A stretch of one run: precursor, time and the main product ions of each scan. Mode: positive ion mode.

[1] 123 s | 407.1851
mass/charge intensity
108.0454 16
109.0308 15
114.0549 31
125.0693 50
126.0522 22
143.0747 17
161.0904 100
163.1106 17
216.0873 16
223.1111 14
262.9729 12
288.0947 14
293.1122 11
293.1310 12
295.1427 23
300.0936 11
307.0785 14
320.6690 13
341.1209 35
341.6528 14
343.1366 24
359.1358 15
360.1387 13
361.1534 41
384.6739 14
400.9132 17
405.1551 23
405.2653 12

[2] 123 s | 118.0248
mass/charge intensity
90.0563 7
94.9308 7
99.0103 8
113.9633 14
116.0065 100

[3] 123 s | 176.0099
mass/charge intensity
116.0059 12
119.0513 4
124.9864 5
125.0129 43
127.0244 6
129.9954 4
131.0720 6
133.9771 7
137.0040 14
141.9136 4
146.0073 100
147.0054 17
155.0099 6
156.0450 6
157.1232 10
158.0038 10
169.9437 5
172.0053 6

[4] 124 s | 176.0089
mass/charge intensity
97.0331 5
116.0054 13
116.0746 4
125.0096 16
128.0116 7
135.9468 4
138.0042 13
144.9856 4
145.0319 5
146.0077 100
146.8788 5
147.0061 12
153.0065 4

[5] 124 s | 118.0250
mass/charge intensity
83.0488 11
105.0126 13
107.0139 12
109.0209 14
113.9368 12
116.0080 100

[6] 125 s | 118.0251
mass/charge intensity
95.0092 51
98.9737 36
107.0027 43
107.9964 46
116.0054 100

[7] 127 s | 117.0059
mass/charge intensity
74.9529 25
95.0124 27
98.9761 26
106.9991 58
113.9616 34
117.0056 100

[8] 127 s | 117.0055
mass/charge intensity
75.0226 38
78.9994 44
84.9588 43
90.9459 32
106.9322 17
106.9964 62
107.9996 41
108.9918 48
113.9595 38
117.0086 100

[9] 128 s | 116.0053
mass/charge intensity
79.0213 11
88.0763 8
92.9505 10
104.9981 7
107.0012 12
116.0060 100

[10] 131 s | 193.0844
mass/charge intensity
114.0914 21
126.9967 20
135.0458 27
148.9714 10
150.0117 26
151.0990 28
158.0399 27
160.0159 13
162.0371 25
164.0604 30
168.9673 20
169.0257 47
169.9697 20
170.9578 17
174.0255 19
175.0429 13
181.0532 25
186.9568 25
193.0848 100

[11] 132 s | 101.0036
mass/charge intensity
77.0000 6
79.0177 32
88.0215 35
88.0431 5
95.0099 14
97.0282 34
97.9906 8
98.0103 5
98.9771 3
101.0026 100

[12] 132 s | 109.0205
mass/charge intensity
86.0065 69
87.0064 62
95.0104 53
96.0093 100
99.0152 26
100.0117 24
104.0170 79

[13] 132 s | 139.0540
mass/charge intensity
79.0210 100
90.9507 13
106.9846 6
107.0010 8
116.0060 81
117.0025 31
118.0931 4
119.9594 6
120.0393 5
120.9991 3
121.1031 5
125.0105 39
126.0133 7
127.1024 5
128.0078 6
137.0177 7
137.0569 4

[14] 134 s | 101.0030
mass/charge intensity
79.0184 22
86.0023 4
87.0020 5
88.0231 29
89.9959 5
90.9487 7
96.0104 4
97.0274 15
101.0043 100

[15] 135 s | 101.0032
mass/charge intensity
79.0179 15
83.0114 4
87.8926 4
88.0246 100
88.9347 5
95.0080 29
96.0067 7
97.0298 60
101.0036 65

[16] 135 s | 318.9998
mass/charge intensity
97.0731 10
114.0373 11
125.0017 14
125.0631 18
126.0577 20
132.0825 12
133.0823 12
156.0874 12
160.0440 32
161.0918 9
162.9751 78
180.9842 43
181.9912 10
182.0725 10
185.0354 11
185.0706 10
197.0098 10
198.9936 63
235.0030 12
240.9884 100
241.9933 11
249.0023 13
258.9598 14
258.9934 23
271.0496 12
298.1924 15
301.0948 10
313.0672 11

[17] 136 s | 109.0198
mass/charge intensity
77.9933 43
86.0082 84
87.0035 98
95.0002 32
96.0081 100
96.1045 15
98.0162 42
99.0138 98
105.0154 37
107.0057 31
107.0203 38
109.0168 35

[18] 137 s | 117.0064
mass/charge intensity
92.9518 19
93.0205 23
117.0039 100

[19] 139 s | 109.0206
mass/charge intensity
76.9969 36
86.0045 49
87.0040 100
95.0100 44
95.0322 54
96.0062 36
97.0164 50
99.0134 78
107.0212 25

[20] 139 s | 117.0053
mass/charge intensity
77.0255 100
79.0202 46
88.0749 62
100.0753 69
106.9978 90

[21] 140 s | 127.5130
mass/charge intensity
85.0624 10
101.0303 5
105.0203 13
115.0285 10
115.9338 13
115.9902 12
116.0051 10
117.0119 12
124.0526 14
125.0102 100
125.1444 5

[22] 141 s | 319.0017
mass/charge intensity
98.0601 22
114.0364 14
114.0524 13
160.0408 12
160.9927 10
162.9760 43
163.1072 26
164.9681 15
179.0045 29
180.9828 39
193.9713 12
198.9932 19
200.0418 10
215.0184 24
229.1031 12
239.0068 23
240.9856 100
241.9781 12
243.0879 16
255.9794 12
257.0258 20
259.0026 28
261.0140 9
275.0177 19
276.0482 13
282.1396 9
295.0687 10
299.0381 12

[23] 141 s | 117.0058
mass/charge intensity
79.0165 90
103.9529 83
107.0007 100
117.0093 83

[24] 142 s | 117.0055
mass/charge intensity
115.0028 100

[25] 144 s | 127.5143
mass/charge intensity
79.0214 14
93.0750 13
97.9971 14
116.0060 100
116.9698 11
117.0054 36
118.9533 9
123.9902 14
125.0111 64
125.0930 7

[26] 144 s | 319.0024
mass/charge intensity
125.0706 17
126.0546 11
133.0657 11
134.9762 12
138.9391 15
160.9953 24
162.9748 49
167.0565 15
171.0685 17
177.1231 15
179.0011 14
180.9848 100
197.0130 20
198.9941 67
207.0548 12
213.0645 11
215.0272 25
216.0228 16
220.0937 11
225.0987 11
240.9873 84
241.9839 15
243.1014 12
257.0159 20
258.9942 35
275.0201 22
279.0820 13
295.1520 17

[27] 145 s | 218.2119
mass/charge intensity
91.0436 9
97.9905 11
117.0074 12
117.0268 12
117.0430 11
127.0353 10
132.0045 8
132.0673 7
134.9551 18
140.9862 9
147.0714 14
159.0068 10
159.0743 12
176.0111 18
177.0236 11
178.9399 9
192.0015 8
193.9800 14
194.9971 15
196.9512 18
198.9752 5
200.1940 10
204.9636 9
213.9515 7
218.2082 100

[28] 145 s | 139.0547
mass/charge intensity
79.0218 79
105.0338 7
106.9972 5
116.0050 100
116.0953 3
116.1430 8
117.0030 7
121.0625 3
125.0110 51
126.0100 3
126.9724 4
127.0085 10
137.0199 5

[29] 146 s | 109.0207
mass/charge intensity
76.9997 100
77.9855 39
81.0721 46
86.0032 67
87.0019 92
88.0020 52
95.0097 38
96.0089 52
98.0159 43
99.0091 52
104.0140 43

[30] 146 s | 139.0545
mass/charge intensity
79.0219 100
95.0098 10
98.9733 9
99.9984 7
106.9999 8
115.0004 10
116.0051 35
116.1488 7
117.0087 5
120.0105 8
124.9733 14
125.0100 68
127.0056 13
127.9826 9
128.0187 12

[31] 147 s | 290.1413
mass/charge intensity
79.0513 5
84.9941 4
98.1017 5
126.0514 4
129.0805 5
149.9620 4
150.9923 4
151.0379 6
154.1066 5
154.1236 7
155.1282 4
158.9640 4
167.1101 5
177.0865 5
188.9659 5
210.1498 4
210.9023 4
211.1334 5
212.1071 10
230.1208 5
244.1387 8
247.0128 6
258.1157 11
259.0070 5
264.0131 4
269.0046 5
284.0631 5
290.1411 100

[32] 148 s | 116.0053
mass/charge intensity
74.9380 10
103.9982 9
116.0070 100

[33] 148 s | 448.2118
mass/charge intensity
84.0821 11
105.0437 16
121.1092 15
123.1173 10
162.0195 27
162.9755 11
172.0867 11
179.0500 23
199.1116 11
199.1403 11
206.0850 12
216.1377 21
237.1187 10
245.0613 17
301.1556 100
302.1620 12
303.1459 11
304.1441 13
319.1658 15
342.1178 11
345.2497 11
373.1915 15
409.7978 10
426.7486 11
429.1524 11
437.2259 12
440.1234 10
448.2102 65

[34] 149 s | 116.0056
mass/charge intensity
95.0082 9
106.9998 15
116.0053 100

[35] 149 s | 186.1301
mass/charge intensity
80.0255 12
84.0748 15
95.0823 10
99.0600 19
119.9546 10
121.0671 11
125.0645 8
127.0908 10
127.9737 6
131.9734 11
145.1090 15
146.0826 14
152.0697 9
155.9948 18
158.1593 10
160.9608 8
162.1018 21
163.1145 100
163.1852 7
163.9431 19
170.0785 7
175.0410 17
181.1210 39
186.1295 65

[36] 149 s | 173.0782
mass/charge intensity
88.0137 12
109.0985 14
130.0589 21
131.9275 8
131.9992 12
137.0211 12
146.0107 9
153.0357 12
155.0455 12
173.0774 100

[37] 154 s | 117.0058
mass/charge intensity
98.0588 44
117.0057 100

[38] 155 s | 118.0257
mass/charge intensity
76.0388 21
95.0083 25
107.0168 36
109.0220 15
116.0071 100

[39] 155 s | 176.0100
mass/charge intensity
86.0060 8
97.1049 7
116.0053 52
119.0477 5
125.0093 11
137.9977 12
139.0026 9
143.1104 6
146.0071 100
147.0016 15
155.0134 6
157.0104 6
158.0577 5
164.0242 6

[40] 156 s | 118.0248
mass/charge intensity
97.0117 28
99.0811 17
105.9987 18
116.0072 100

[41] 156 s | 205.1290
mass/charge intensity
84.9623 11
85.0996 10
85.9656 12
97.0296 11
108.0445 14
115.0617 32
116.9653 12
121.0137 12
125.0707 22
126.0301 12
139.0211 16
147.0711 17
152.9884 20
160.1228 10
161.0870 27
162.9725 29
163.1183 32
163.9555 10
180.9845 26
183.1035 11
186.9536 11
188.1194 12
193.1025 20
198.9926 32
199.0578 9
199.7761 15
200.9950 10
205.1292 100

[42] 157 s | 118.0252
mass/charge intensity
78.0154 31
86.0061 30
95.0139 31
104.0327 24
106.9941 27
109.9919 31
112.9546 21
116.0061 100
118.0265 30

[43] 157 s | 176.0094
mass/charge intensity
82.0735 7
98.9856 5
106.9990 8
116.0080 19
116.9990 16
125.0049 11
134.0248 7
137.0072 9
139.1096 4
146.0083 100
147.0054 8
157.1239 12
158.0012 6
160.0738 7
161.1693 5
171.0029 5

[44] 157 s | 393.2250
mass/charge intensity
101.0040 11
119.0834 8
144.0809 8
151.0421 10
159.1178 9
161.0926 9
162.0953 9
180.9806 10
187.0244 9
215.0261 13
249.0957 8
256.9957 9
260.0929 11
282.2868 8
299.1857 13
310.2564 12
311.0123 10
311.1569 8
321.1698 9
330.9120 9
355.1478 9
373.3400 12
375.1519 13
375.2183 50
376.2126 21
377.2418 9
385.2372 10
393.2275 100

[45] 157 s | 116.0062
mass/charge intensity
95.0091 13
97.9677 19
97.9954 12
98.9746 12
116.0063 100

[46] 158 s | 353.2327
mass/charge intensity
79.0539 10
80.9474 11
101.0602 18
105.0742 16
111.0436 29
129.0544 21
142.0238 13
147.0657 22
157.1042 15
158.0229 16
163.1494 13
170.1012 12
181.0897 21
191.1448 20
198.0512 11
207.9832 10
224.1602 10
277.2081 10
290.0224 12
299.1999 22
310.0853 10
313.0221 16
316.1090 30
317.2069 28
328.9175 10
333.1203 12
335.2206 21
353.2277 100

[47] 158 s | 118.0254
mass/charge intensity
87.9684 11
107.0003 15
107.0148 30
108.0168 23
116.0049 100

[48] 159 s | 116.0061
mass/charge intensity
75.0243 5
90.9404 10
93.0213 11
116.0056 100

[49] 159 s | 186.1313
mass/charge intensity
75.0275 9
85.0614 9
114.9723 6
127.0964 17
128.0154 10
139.9230 9
142.9518 6
143.9563 8
145.1039 17
145.9286 5
153.9556 7
158.0296 11
158.9790 9
163.0521 6
163.1161 100
164.0199 5
164.1166 19
168.9157 5
179.8851 9
181.0302 4
181.0881 10
181.1242 27
181.9637 9
182.1345 9
182.1927 7

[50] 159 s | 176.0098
mass/charge intensity
97.1058 3
98.9737 3
116.0049 17
116.1235 7
125.0108 8
130.0482 5
132.9572 3
133.1086 4
140.9598 4
143.1168 7
145.9669 8
146.0072 100
147.0067 25
152.0314 3
159.0108 4
162.9690 6
168.0152 4

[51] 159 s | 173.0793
mass/charge intensity
81.0655 11
83.0845 12
90.9490 10
110.0710 12
122.0187 8
131.9506 9
131.9736 12
132.0050 10
132.9581 10
147.0378 9
149.9968 14
150.9404 16
153.0420 12
154.1292 5
168.9864 14
173.0798 100

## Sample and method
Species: Mus musculus
Acquired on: maXis
Study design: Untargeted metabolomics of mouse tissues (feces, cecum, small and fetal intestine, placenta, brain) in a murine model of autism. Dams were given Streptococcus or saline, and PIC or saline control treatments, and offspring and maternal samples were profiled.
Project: CalTech murine model autism study
Tags: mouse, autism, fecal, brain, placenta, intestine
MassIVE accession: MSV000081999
